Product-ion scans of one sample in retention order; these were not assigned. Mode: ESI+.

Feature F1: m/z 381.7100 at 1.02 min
strong (>30%): 136.0753 215.1383 239.1492 240.1344 292.1325 380.1895 381.7103
medium (5-30%): 119.0517 129.1017 181.1002

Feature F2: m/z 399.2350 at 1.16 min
strong (>30%): 399.2338
medium (5-30%): 158.0902 175.1200 188.0694 197.1307 205.0959
weak (<5%): 148.0612 173.0945 206.1015 230.1111

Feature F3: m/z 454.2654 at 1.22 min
strong (>30%): 215.1369 229.1543 244.1272 454.2644
medium (5-30%): 180.0752 211.1084 228.1366 229.1234 240.1389 244.0871

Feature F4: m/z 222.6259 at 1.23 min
strong (>30%): 130.0487
medium (5-30%): 102.0570 104.0405 166.1233 173.1259 185.1700 197.1432 200.1180 201.1244 207.1149

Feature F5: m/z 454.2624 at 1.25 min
strong (>30%): 215.1372 244.1276 454.2670
medium (5-30%): 183.1067 211.1070 228.1315 229.1188 229.1547 240.1323 245.1339

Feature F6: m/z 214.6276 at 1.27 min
strong (>30%): 84.0491 130.0515 155.1023 185.1135 185.1297 191.0271 201.0856 204.1345 206.1203 213.1022

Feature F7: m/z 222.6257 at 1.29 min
strong (>30%): 115.0874 129.1042 130.0521 173.1285 185.1664 201.1223
medium (5-30%): 101.0688 159.1074 174.1299 213.0895

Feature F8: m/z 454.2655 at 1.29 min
strong (>30%): 215.1383 228.1311 229.1191 244.1282 454.2654
medium (5-30%): 211.1051 216.1403 229.1535 240.1377 245.1285

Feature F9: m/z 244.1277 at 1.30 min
strong (>30%): 147.0759 244.1273
medium (5-30%): 129.1169 130.0498 166.0852 180.0761 189.0762 211.1565 217.1302 226.1522

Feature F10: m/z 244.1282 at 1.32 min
strong (>30%): 244.1286
medium (5-30%): 84.0781 104.0524 120.0897 129.1043 183.1113 200.1418 218.1310 228.1657 229.1493

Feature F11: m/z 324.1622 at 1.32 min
strong (>30%): 183.1513 229.1552 272.1339
medium (5-30%): 114.0845 155.0874 175.1198 184.1493 185.0754 200.1473 278.1245

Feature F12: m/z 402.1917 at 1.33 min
strong (>30%): 148.0594 235.0910 332.1440 400.2350
medium (5-30%): 102.0549 230.1122 258.1441 314.1333 333.1475 402.1928

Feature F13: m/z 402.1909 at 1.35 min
strong (>30%): 148.0609 230.1140 235.0930 332.1447 400.2344
medium (5-30%): 102.0563 258.1451 270.1841 393.1796 402.1869

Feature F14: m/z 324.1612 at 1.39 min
strong (>30%): 183.1501 229.1533 256.1132 272.1324 273.1338
medium (5-30%): 159.0725 183.1253 261.1572 271.1557 311.1808

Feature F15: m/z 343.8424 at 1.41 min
strong (>30%): 110.0716 129.1012 147.1152 244.1666 262.1355
medium (5-30%): 173.1292 229.1221 229.1513 245.1585 341.1838

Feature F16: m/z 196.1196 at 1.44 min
strong (>30%): 120.0783
medium (5-30%): 84.0739 98.0615 101.1146 103.0566 112.0910 133.0885 151.1201 169.1380 196.1211

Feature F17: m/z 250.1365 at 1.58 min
strong (>30%): 110.0722 120.0809 156.0754 235.1177
medium (5-30%): 86.0988 121.0814 197.1272 219.1459 247.1372 250.1354

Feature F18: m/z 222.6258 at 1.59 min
strong (>30%): 115.0887 130.0507 173.1282 201.1217
medium (5-30%): 84.0297 84.0465 102.0551 131.0519 211.1473 213.0940

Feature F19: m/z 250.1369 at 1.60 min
strong (>30%): 110.0714 120.0795 156.0795 219.1513 235.1167
medium (5-30%): 86.0994 111.0723 127.0715 157.0809 247.1372

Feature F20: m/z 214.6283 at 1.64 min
strong (>30%): 130.0505 185.1285
medium (5-30%): 84.0438 102.0565 115.0843 116.0738 147.0785 157.1285 168.1010 213.1200

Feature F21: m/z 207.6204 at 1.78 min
strong (>30%): 84.0467 115.0850 130.0507 143.1144
medium (5-30%): 112.0346 147.0755 171.0692 172.0264 181.0973 189.0735

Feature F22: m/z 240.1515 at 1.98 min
strong (>30%): 86.0958 110.0720 156.0777 166.0615 199.1792 235.1185
medium (5-30%): 192.0314 227.1759 236.1169 240.1531

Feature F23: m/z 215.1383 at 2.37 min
strong (>30%): 215.1348
medium (5-30%): 95.0746 169.1328 170.0509

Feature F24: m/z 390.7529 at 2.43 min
strong (>30%): 244.1285
medium (5-30%): 129.1014 130.0530 147.0772 169.1339 181.1320 183.1503 227.1048 245.1327 341.2538

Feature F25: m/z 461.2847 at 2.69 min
strong (>30%): 229.1520 251.1491 459.2627 461.2846
medium (5-30%): 110.0700 183.1461 197.1257 223.1564 263.1364 360.1918

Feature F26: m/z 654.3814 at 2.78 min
strong (>30%): 244.1274 427.2528 652.4019 654.3817
medium (5-30%): 169.1328 245.1327 310.2107 330.1998 428.2560 440.2476

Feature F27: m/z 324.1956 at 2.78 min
strong (>30%): 116.0705 209.1025 322.1866
medium (5-30%): 110.0722 166.0576 181.1073 192.0721 210.1099 244.1304 261.1322

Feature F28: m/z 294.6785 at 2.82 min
strong (>30%): 116.0710 235.1557 263.1515
medium (5-30%): 95.0602 122.0704 183.1476 264.1522
weak (<5%): 117.0759 167.0913 263.0854

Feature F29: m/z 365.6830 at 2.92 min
strong (>30%): 167.0802 217.1332 244.1642
medium (5-30%): 215.0851 226.1551 229.1542 243.0796 245.1263 245.1654 340.1343

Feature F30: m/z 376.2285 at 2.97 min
strong (>30%): 116.0682 199.1406 229.1521 244.1264 245.1314
medium (5-30%): 171.1500 185.1664 213.1608 217.1304 230.1653

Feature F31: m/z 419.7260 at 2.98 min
strong (>30%): 230.1124
medium (5-30%): 155.0837 183.1472 213.0848 217.1333 231.1142 245.1302 337.2238 365.2178 399.2050

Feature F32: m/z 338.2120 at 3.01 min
strong (>30%): 116.0710 237.1328
medium (5-30%): 86.0941 110.0687 166.0598 220.1070 233.1376 238.1368 251.1522 261.1350

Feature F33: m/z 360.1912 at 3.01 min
strong (>30%): 263.1365 360.1916
medium (5-30%): 116.0700 167.1201 200.1423 229.1108 229.1479 264.1352 358.1664 358.2122

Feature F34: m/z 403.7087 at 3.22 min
strong (>30%): 87.0998 116.0707 120.0778 121.0866 212.1485 230.1564 245.1095 246.1154 288.1694 292.1096

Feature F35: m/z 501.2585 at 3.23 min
strong (>30%): 215.1406 230.1137
medium (5-30%): 116.0700 173.1273 183.1474 226.1162 231.1146 337.2219 340.1606 365.2246

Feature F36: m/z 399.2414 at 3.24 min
strong (>30%): 118.0863 198.1257 229.1545
medium (5-30%): 197.1301 210.1058 226.1192 230.1134 231.1622 240.1067 339.1961

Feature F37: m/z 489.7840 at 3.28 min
strong (>30%): 183.1486 229.1527 326.2070
medium (5-30%): 106.0493 173.1259 201.1261 226.1168 235.1407 327.2097 340.1621

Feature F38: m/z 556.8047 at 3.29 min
strong (>30%): 116.0696 230.1137 332.1452 360.1903
medium (5-30%): 227.1028 229.1526 245.1073 263.1389 356.2507 376.1760

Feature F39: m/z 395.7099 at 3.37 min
strong (>30%): 217.1329 229.1520 233.1307 245.1287 261.1222
medium (5-30%): 86.0961 120.0801 136.0735 230.1569 234.1281

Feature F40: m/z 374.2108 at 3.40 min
strong (>30%): 326.2044
medium (5-30%): 116.0699 167.1197 172.1185 181.1353 209.1243 213.1226 229.1543 327.2171 374.2096

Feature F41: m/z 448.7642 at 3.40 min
strong (>30%): 116.0695 171.1488 342.1793
medium (5-30%): 101.0687 199.1444 200.1443 227.1026 244.1315 245.1319 349.6887

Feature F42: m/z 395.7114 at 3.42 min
strong (>30%): 229.1537 237.1360
medium (5-30%): 116.0685 155.0861 183.1567 230.1565 245.1353 261.1360 350.2196 376.1867

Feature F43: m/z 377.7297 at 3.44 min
strong (>30%): 229.1526 282.1906
medium (5-30%): 116.0723 197.1306 225.1717 230.1615 254.1945 263.1396 296.1917 318.1288

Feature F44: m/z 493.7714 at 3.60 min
strong (>30%): 116.0705 229.1554
medium (5-30%): 136.0746 217.1313 235.1406 245.1290 252.1323 263.1379 365.2159 399.2079

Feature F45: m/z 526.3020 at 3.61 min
strong (>30%): 171.0910 526.3044
medium (5-30%): 169.0813 215.1376 227.1527 229.1559 284.1730 312.1663 395.2281 413.2164

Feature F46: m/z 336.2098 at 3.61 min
strong (>30%): 120.0815 130.0907 132.0996 166.0869 171.1515 217.1291 222.1152 226.1511 229.1518 294.1834

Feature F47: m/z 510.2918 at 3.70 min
strong (>30%): 282.1431 395.2269
medium (5-30%): 116.0709 183.1487 229.1505 245.1113 254.1463 283.1451 367.2354 396.2411

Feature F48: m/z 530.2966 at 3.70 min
strong (>30%): 215.1369 229.1536 530.2961
medium (5-30%): 116.0669 127.0848 205.1025 226.1171 230.1570 245.1145 263.1406

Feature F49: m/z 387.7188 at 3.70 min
strong (>30%): 229.1539 230.1619
medium (5-30%): 186.0896 215.1414 237.1594 242.1189 245.1318 274.1724 289.1285 305.1641

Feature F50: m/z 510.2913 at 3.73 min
strong (>30%): 116.0669 185.1638 213.1622 229.1522 245.1151 282.1442 324.1324 326.2019 376.2132 395.2246

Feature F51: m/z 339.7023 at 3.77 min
strong (>30%): 116.0688 212.1190
medium (5-30%): 86.1001 185.1065 212.0661 225.0843 247.1145 258.0642 325.1222 330.1313

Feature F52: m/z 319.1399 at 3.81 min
strong (>30%): 231.1255 277.1327 319.1411
medium (5-30%): 130.0813 146.0311 163.0667 220.1167 234.1120 244.1610 278.1288

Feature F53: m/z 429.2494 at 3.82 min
strong (>30%): 298.1734 316.1678 429.2460
medium (5-30%): 116.0626 184.1102 196.0961 215.1461 227.1556 235.0732 246.1289

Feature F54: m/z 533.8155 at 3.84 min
strong (>30%): 186.1262 187.1075 229.1549 244.1252 245.1130 268.1662 399.2648
medium (5-30%): 169.1283 223.1051 286.1726

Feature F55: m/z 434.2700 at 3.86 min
strong (>30%): 132.1022 197.1264 279.1705 296.1931 395.2683
medium (5-30%): 116.0695 169.1286 367.2809 368.2623 396.2535

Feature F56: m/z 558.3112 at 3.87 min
strong (>30%): 215.1381 219.1116 229.1529 236.1398 264.1343 360.1905
medium (5-30%): 116.0688 120.0799 237.1432 265.1375

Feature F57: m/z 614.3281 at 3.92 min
strong (>30%): 116.0726 183.1492 199.1071 227.1037 229.1534 230.1122 261.1320 289.1287 326.2039 344.1751

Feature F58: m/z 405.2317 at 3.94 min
strong (>30%): 227.1006 229.1283 230.1288 244.1313 245.1300 371.1833
medium (5-30%): 211.1810 256.1422 345.1713 370.2251

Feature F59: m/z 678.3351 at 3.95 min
strong (>30%): 183.1474 211.1444 258.0619 325.1392 326.2067 353.1360 678.3349
medium (5-30%): 229.1566 326.1401 563.2717

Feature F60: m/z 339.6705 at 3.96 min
strong (>30%): 116.0706 258.0596 325.1413 326.1386
medium (5-30%): 231.1226 240.0551 241.0541 257.0814 259.0597 267.1035

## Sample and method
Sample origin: Staphylococcus epidermidis
Acquired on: maXis
Setting: healthy human skin isolate
Medium: Tryptic Soy Broth
Extract: methanol
Material: bacterial culture supernatant extract
Title: Staphylococcus healthy skin isolates
